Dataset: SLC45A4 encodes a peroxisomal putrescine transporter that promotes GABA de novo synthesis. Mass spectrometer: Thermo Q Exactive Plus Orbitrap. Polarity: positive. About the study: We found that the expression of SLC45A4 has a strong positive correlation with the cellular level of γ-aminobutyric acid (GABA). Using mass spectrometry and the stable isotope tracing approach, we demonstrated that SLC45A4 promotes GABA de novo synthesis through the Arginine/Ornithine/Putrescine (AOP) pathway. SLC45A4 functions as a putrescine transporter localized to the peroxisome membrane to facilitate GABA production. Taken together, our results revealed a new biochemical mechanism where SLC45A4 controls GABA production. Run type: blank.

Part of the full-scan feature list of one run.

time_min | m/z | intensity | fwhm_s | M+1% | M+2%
9.91 | 156.948 | 5.5e4 | 64 | - | -
10.09 | 338.341 | 5.2e4 | 164 | - | -
10.73 | 265.955 | 9.2e4 | 243 | - | -
11.05 | 149.128 | 5.2e4 | 130 | - | -
11.16 | 420.278 | 7.2e4 | 159 | - | -
11.20 | 419.274 | 3.3e5 | 165 | - | -
11.28 | 180.109 | 4.9e4 | 149 | - | -
11.86 | 449.337 | 5.5e4 | 172 | 34 | -
11.93 | 107.967 | 1.0e5 | 206 | - | -
11.96 | 244.932 | 6.8e4 | 130 | - | -
11.97 | 401.206 | 1.1e5 | 192 | - | -
12.09 | 444.379 | 1.2e5 | 164 | - | -
12.09 | 384.976 | 6.5e4 | 128 | - | -
12.11 | 335.181 | 4.9e4 | 148 | - | -
12.12 | 286.942 | 1.4e5 | 325 | - | -
12.12 | 368.945 | 7.3e4 | 286 | - | -
12.21 | 261.109 | 1.3e5 | 348 | 17 | -
12.59 | 302.973 | 3.1e5 | 357 | - | -
12.76 | 262.981 | 1.3e6 | 424 | - | -
12.76 | 215.125 | 5.0e4 | 121 | - | -
12.81 | 278.955 | 8.9e4 | 328 | - | -
12.84 | 502.973 | 1.1e5 | 140 | - | -
12.84 | 460.962 | 5.1e4 | 163 | - | -
12.88 | 260.044 | 4.9e4 | 43 | - | -
12.94 | 263.984 | 9.6e4 | 352 | - | -
12.97 | 344.984 | 4.1e5 | 328 | - | -
13.08 | 426.987 | 2.7e5 | 282 | 12 | -
13.20 | 257.932 | 6.0e4 | 14 | - | -
13.32 | 164.920 | 3.8e5 | 49 | - | -
13.32 | 322.909 | 1.2e5 | 35 | - | -
13.32 | 262.888 | 5.5e4 | 17 | - | -
13.34 | 142.938 | 3.2e5 | 26 | - | -
13.34 | 240.906 | 5.2e4 | 26 | - | -
13.36 | 204.913 | 6.2e4 | 26 | - | -
14.03 | 189.970 | 5.3e4 | 149 | - | -
14.10 | 383.203 | 1.5e5 | 368 | - | -
15.34 | 392.906 | 5.2e4 | 150 | - | -
15.39 | 450.948 | 4.9e4 | 274 | - | -
15.62 | 184.045 | 6.5e4 | 23 | - | -
15.62 | 158.996 | 5.3e4 | 28 | - | -
15.63 | 166.667 | 1.1e5 | 24 | - | -
15.64 | 218.033 | 1.3e5 | 25 | - | -
15.66 | 129.139 | 7.2e4 | 25 | - | -
15.70 | 203.223 | 1.3e5 | 22 | - | -
15.70 | 147.168 | 1.2e5 | 26 | - | -
15.75 | 186.995 | 3.7e5 | 395 | - | -
15.75 | 246.923 | 1.4e5 | 138 | - | -
15.75 | 168.154 | 7.0e4 | 12 | - | -
15.75 | 196.619 | 6.7e4 | 11 | - | -
15.75 | 114.128 | 6.5e4 | 25 | - | -
15.75 | 195.624 | 6.1e4 | 6 | - | -
15.75 | 252.144 | 6.0e4 | 175 | - | -
15.75 | 90.092 | 1.2e5 | 618 | - | -
15.77 | 139.050 | 9.6e4 | 153 | - | -
15.79 | 234.170 | 6.9e4 | 157 | - | -
15.82 | 175.119 | 1.7e5 | 131 | - | -
15.82 | 104.071 | 1.2e5 | 337 | - | -
15.82 | 206.138 | 8.4e4 | 156 | - | -
15.84 | 239.665 | 7.3e4 | 24 | - | -
15.87 | 134.081 | 9.8e4 | 163 | - | -
15.87 | 116.071 | 1.0e5 | 188 | - | -
15.94 | 146.081 | 5.9e4 | 339 | - | -
15.97 | 142.948 | 1.8e5 | 113 | - | -
15.99 | 122.081 | 6.2e5 | 160 | - | -
15.99 | 156.077 | 6.3e4 | 83 | - | -
15.99 | 205.068 | 6.0e4 | 127 | - | -
16.01 | 164.930 | 1.8e5 | 137 | - | -
16.05 | 220.925 | 5.1e4 | 98 | - | -
16.14 | 272.200 | 8.5e4 | 238 | - | -
16.27 | 186.912 | 6.5e4 | 159 | - | -
16.59 | 350.217 | 5.1e4 | 115 | - | -
16.84 | 152.128 | 7.6e4 | 157 | - | -
16.92 | 330.263 | 6.5e4 | 158 | - | -
16.93 | 150.112 | 7.3e4 | 633 | - | -
17.04 | 189.073 | 8.8e4 | 142 | - | -
17.56 | 292.959 | 7.0e4 | 151 | - | -
17.69 | 358.918 | 5.3e4 | 90 | - | -
17.81 | 132.065 | 6.2e4 | 203 | - | -
17.82 | 210.956 | 1.7e5 | 291 | - | -
17.85 | 294.938 | 6.0e4 | 90 | - | -
17.85 | 226.987 | 2.2e5 | 305 | - | -
17.86 | 247.226 | 1.1e5 | 37 | - | -
17.87 | 250.949 | 2.8e5 | 166 | - | -
17.87 | 329.005 | 1.7e5 | 540 | 14 | 32
17.87 | 199.169 | 6.7e4 | 161 | - | -
17.88 | 327.007 | 1.6e5 | 142 | - | -
17.88 | 292.284 | 6.2e4 | 113 | - | -
17.88 | 304.284 | 4.9e4 | 20 | - | -
17.89 | 436.341 | 1.5e5 | 19 | 28 | -
17.89 | 264.253 | 1.4e5 | 35 | - | -
17.89 | 416.373 | 8.1e4 | 106 | - | -
17.90 | 338.341 | 2.2e5 | 13 | - | -
17.90 | 304.248 | 1.3e5 | 149 | 18 | -
17.90 | 324.216 | 1.1e5 | 156 | 19 | -
17.93 | 396.394 | 5.8e4 | 12 | - | -
17.93 | 211.096 | 1.1e5 | 147 | - | -
17.94 | 284.185 | 2.5e5 | 95 | 17 | -
17.97 | 256.154 | 1.0e5 | 45 | - | -
17.97 | 230.247 | 2.5e5 | 17 | - | -
17.99 | 182.117 | 8.4e4 | 261 | - | -
18.06 | 380.900 | 9.5e4 | 85 | - | -
18.07 | 237.196 | 6.8e4 | 31 | - | -
18.09 | 316.920 | 1.2e5 | 81 | - | -
18.11 | 122.096 | 8.0e4 | 31 | - | -
18.12 | 318.900 | 1.6e5 | 100 | - | -
18.13 | 226.904 | 5.3e4 | 192 | - | -
18.15 | 684.201 | 5.3e4 | 15 | 54 | 49
18.19 | 304.299 | 6.7e4 | 14 | - | -
18.21 | 244.263 | 5.2e4 | 18 | - | -
18.21 | 758.220 | 5.6e4 | 17 | - | -
18.23 | 156.138 | 1.3e5 | 63 | - | -
18.24 | 274.910 | 1.8e5 | 179 | - | -
18.25 | 402.882 | 5.5e4 | 83 | - | -
18.26 | 312.362 | 4.8e4 | 28 | - | -
18.32 | 340.881 | 6.6e4 | 118 | - | -
18.51 | 115.123 | 5.7e5 | 49 | - | -
18.53 | 72.081 | 5.9e4 | 53 | - | -
18.57 | 111.092 | 5.6e5 | 53 | - | -
18.57 | 202.180 | 1.4e5 | 77 | - | -
18.59 | 157.133 | 8.1e4 | 53 | - | -
18.62 | 113.108 | 2.5e5 | 94 | - | -
18.62 | 139.123 | 1.2e5 | 49 | - | -
18.67 | 406.279 | 9.6e5 | 85 | - | -
18.74 | 407.283 | 2.2e5 | 80 | - | -
18.75 | 149.013 | 6.0e4 | 67 | - | -
18.85 | 322.185 | 2.0e5 | 107 | - | -
18.88 | 158.190 | 6.0e4 | 38 | - | -
18.91 | 238.201 | 2.0e5 | 130 | - | -
18.91 | 389.214 | 5.2e4 | 100 | - | -
18.93 | 296.243 | 5.7e4 | 141 | - | -
18.94 | 388.211 | 2.1e5 | 112 | - | -
18.94 | 431.384 | 1.3e5 | 82 | - | -
18.96 | 336.310 | 5.6e4 | 141 | - | -
19.10 | 217.107 | 1.8e5 | 216 | - | -
19.24 | 196.154 | 1.8e5 | 128 | - | -
19.32 | 219.174 | 9.4e4 | 155 | - | -
19.38 | 240.180 | 1.3e5 | 208 | - | -
19.44 | 131.162 | 7.2e4 | 49 | - | -
19.46 | 144.174 | 1.1e5 | 89 | - | -
19.48 | 130.159 | 7.4e5 | 79 | - | -
19.85 | 247.884 | 5.9e4 | 174 | - | -
20.42 | 116.107 | 1.6e5 | 164 | - | -
20.60 | 102.128 | 5.8e5 | 63 | 8 | -
20.72 | 181.033 | 6.7e4 | 82 | - | -
20.76 | 178.134 | 4.9e4 | 45 | - | -
20.78 | 116.143 | 4.9e4 | 35 | - | -
21.00 | 277.921 | 5.0e4 | 120 | - | -
21.02 | 133.076 | 7.6e4 | 34 | - | -
21.17 | 88.113 | 7.4e5 | 41 | - | -
21.56 | 128.143 | 6.1e4 | 20 | - | -
21.57 | 73.077 | 1.0e5 | 22 | - | -
